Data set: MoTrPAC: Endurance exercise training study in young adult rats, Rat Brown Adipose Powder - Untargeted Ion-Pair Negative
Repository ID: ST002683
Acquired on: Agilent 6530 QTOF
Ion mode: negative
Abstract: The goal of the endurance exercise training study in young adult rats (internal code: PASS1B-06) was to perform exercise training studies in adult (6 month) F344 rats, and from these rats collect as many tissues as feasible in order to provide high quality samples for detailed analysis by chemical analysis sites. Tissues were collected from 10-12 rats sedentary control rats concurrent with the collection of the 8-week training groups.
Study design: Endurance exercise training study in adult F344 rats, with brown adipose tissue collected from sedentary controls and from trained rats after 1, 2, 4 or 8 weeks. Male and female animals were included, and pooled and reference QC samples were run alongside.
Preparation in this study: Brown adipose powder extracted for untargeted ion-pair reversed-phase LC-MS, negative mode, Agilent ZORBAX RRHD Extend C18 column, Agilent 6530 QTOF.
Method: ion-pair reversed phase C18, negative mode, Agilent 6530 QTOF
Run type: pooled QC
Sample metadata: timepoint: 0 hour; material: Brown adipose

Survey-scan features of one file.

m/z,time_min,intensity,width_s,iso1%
449.010,13.34,2.2e3,20,-
580.041,13.34,2.2e3,29,-
544.028,13.34,2.0e3,13,-
502.015,13.34,1.9e3,23,-
861.062,13.34,1.9e3,32,-
647.037,13.36,5.4e3,37,-
693.038,13.36,5.2e3,38,-
671.039,13.36,4.7e3,56,-
477.014,13.36,3.4e3,30,-
421.012,13.36,2.9e3,13,-
642.037,13.36,2.8e3,26,-
742.043,13.36,2.4e3,27,-
570.027,13.36,2.3e3,40,-
849.062,13.36,2.2e3,20,-
358.197,13.36,1.9e3,6,-
828.042,13.36,1.8e3,6,-
581.025,13.37,5.2e3,56,-
643.033,13.37,5.2e3,53,62
591.032,13.37,4.3e3,47,61
649.029,13.37,4.2e3,57,-
653.036,13.37,4.1e3,64,-
621.029,13.37,4.0e3,27,-
765.046,13.37,3.9e3,42,-
614.031,13.37,3.8e3,41,-
783.057,13.37,3.7e3,49,-
483.012,13.37,3.4e3,24,-
646.037,13.37,3.3e3,28,-
658.044,13.37,3.3e3,50,-
600.023,13.37,2.8e3,48,-
618.024,13.37,2.5e3,32,-
469.015,13.37,2.4e3,10,-
584.029,13.37,2.4e3,25,-
758.048,13.37,2.1e3,20,-
427.005,13.37,2.0e3,5,-
919.051,13.37,1.9e3,20,-
619.027,13.39,7.0e3,44,-
537.021,13.39,5.3e3,50,-
605.018,13.39,5.2e3,28,-
617.029,13.39,4.4e3,28,-
739.043,13.39,4.1e3,38,-
